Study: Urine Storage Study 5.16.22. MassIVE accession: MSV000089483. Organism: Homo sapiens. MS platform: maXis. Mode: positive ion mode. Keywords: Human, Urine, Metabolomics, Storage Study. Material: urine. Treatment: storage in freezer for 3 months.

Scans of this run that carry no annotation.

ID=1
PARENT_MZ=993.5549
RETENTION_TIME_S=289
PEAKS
(177.040 0.07);(237.070 0.07);(255.211 0.42);(257.223 0.06);(273.221 1.00);(274.227 0.17)
(279.236 0.06);(291.231 0.20);(349.179 0.09);(351.264 0.05);(352.282 0.05);(391.284 0.08)
(414.307 0.06);(431.241 0.18);(432.246 0.07);(489.236 0.05);(509.294 0.05);(527.300 0.21)
(589.294 0.06)

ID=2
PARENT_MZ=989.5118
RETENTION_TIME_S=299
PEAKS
(255.211 0.05);(273.221 0.15);(274.224 0.03);(301.217 0.13);(302.220 0.03);(319.227 1.00)
(320.230 0.22)

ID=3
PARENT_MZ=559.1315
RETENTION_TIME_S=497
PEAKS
(73.046 0.01);(207.030 0.01);(208.029 0.01);(223.063 0.03);(224.064 0.02);(225.057 0.03)
(226.049 0.02);(227.044 0.01);(228.043 0.01);(268.999 0.01);(281.051 0.01);(282.057 0.01)
(283.049 0.01);(285.009 0.03);(286.012 0.02);(287.009 0.03);(288.008 0.01);(299.064 0.03)
(300.063 0.02);(301.058 0.03);(302.058 0.01);(355.068 0.01);(356.071 0.01);(357.068 0.05)
(358.068 0.02);(359.071 0.01);(373.095 0.02);(559.132 1.00)

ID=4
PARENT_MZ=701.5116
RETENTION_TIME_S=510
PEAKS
(103.074 0.16);(117.090 0.24);(131.070 1.00);(132.074 0.05);(133.083 0.04);(157.119 0.04)
(175.132 0.13);(189.111 0.09);(193.082 0.04);(233.173 0.08);(237.110 0.05);(247.154 0.07)
(305.199 0.07);(313.201 0.04);(327.175 0.04);(339.290 0.05);(670.459 0.04)

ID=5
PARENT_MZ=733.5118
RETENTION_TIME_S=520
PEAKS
(103.075 0.07);(115.074 0.04);(117.092 0.11);(125.000 0.05);(131.069 0.48);(132.073 0.05)
(175.134 0.07);(184.073 1.00);(185.078 0.03);(189.112 0.06);(233.175 0.07);(237.110 0.04)
(247.154 0.03);(263.236 0.05);(280.260 0.04);(314.270 0.07);(699.486 0.03);(699.982 0.04)

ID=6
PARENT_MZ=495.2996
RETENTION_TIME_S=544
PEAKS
(133.086 0.05);(209.078 0.04);(237.103 0.03);(319.113 0.05);(325.156 0.03);(493.267 0.04)
(493.317 0.12);(495.302 1.00)

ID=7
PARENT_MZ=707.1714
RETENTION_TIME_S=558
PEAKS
(91.057 0.01);(117.092 0.01);(223.063 0.03);(224.060 0.01);(225.061 0.02);(255.123 0.01)
(283.050 0.01);(285.008 0.01);(286.010 0.01);(287.007 0.01);(299.063 0.03);(300.062 0.01)
(301.060 0.02);(355.070 0.05);(356.072 0.04);(357.069 0.06);(358.069 0.02);(359.025 0.02)
(360.034 0.01);(361.027 0.03);(362.028 0.01);(371.103 0.01);(372.105 0.01);(373.099 0.02)
(430.094 0.02);(431.088 0.03);(447.121 0.01);(707.168 1.00)

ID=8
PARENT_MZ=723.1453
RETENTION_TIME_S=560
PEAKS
(117.092 0.09);(123.041 0.13);(131.068 0.07);(175.128 0.09);(181.084 0.06);(184.073 1.00)
(185.075 0.10);(197.077 0.07);(237.112 0.07);(255.120 0.06);(267.123 0.05);(271.118 0.05)

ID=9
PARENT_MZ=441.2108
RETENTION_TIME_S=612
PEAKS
(89.060 0.67);(114.066 0.46);(121.064 1.00);(123.039 0.64);(133.088 0.72);(165.054 0.33)
(179.069 0.48);(181.085 0.96);(195.098 0.51);(197.075 0.36);(205.085 0.36);(223.099 0.36)
(233.184 0.38);(235.130 0.39);(237.108 0.64);(239.149 0.43);(251.089 0.36);(253.104 0.35)
(267.120 0.36);(295.155 0.62);(309.133 0.40);(311.146 0.40);(439.226 0.59)

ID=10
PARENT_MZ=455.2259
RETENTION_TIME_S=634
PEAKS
(89.057 0.38);(114.068 0.53);(123.042 1.00);(179.065 0.46);(181.085 0.47);(209.082 0.84)
(211.097 0.34);(237.111 0.61);(267.120 0.33);(453.248 0.41)

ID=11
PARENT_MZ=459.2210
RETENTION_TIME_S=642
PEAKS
(123.042 0.13);(123.079 0.06);(123.115 0.06);(183.065 0.05);(197.081 0.15);(209.080 0.06)
(211.096 0.05);(237.109 0.05);(269.138 0.05);(403.195 0.04);(457.238 0.06);(457.350 1.00)

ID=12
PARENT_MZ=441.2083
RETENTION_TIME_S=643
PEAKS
(89.061 0.38);(121.062 0.62);(123.042 1.00);(133.085 0.33);(137.057 0.30);(165.092 0.34)
(177.087 0.28);(179.070 0.26);(181.086 0.31);(183.063 0.25);(195.097 0.39);(197.078 0.32)
(209.079 0.62);(221.117 0.35);(237.109 0.42);(239.140 0.27);(251.125 0.22);(255.121 0.29)
(267.123 0.40);(295.153 0.27);(297.131 0.23);(311.147 0.34);(315.181 0.27);(339.170 0.22)
(441.212 0.48)
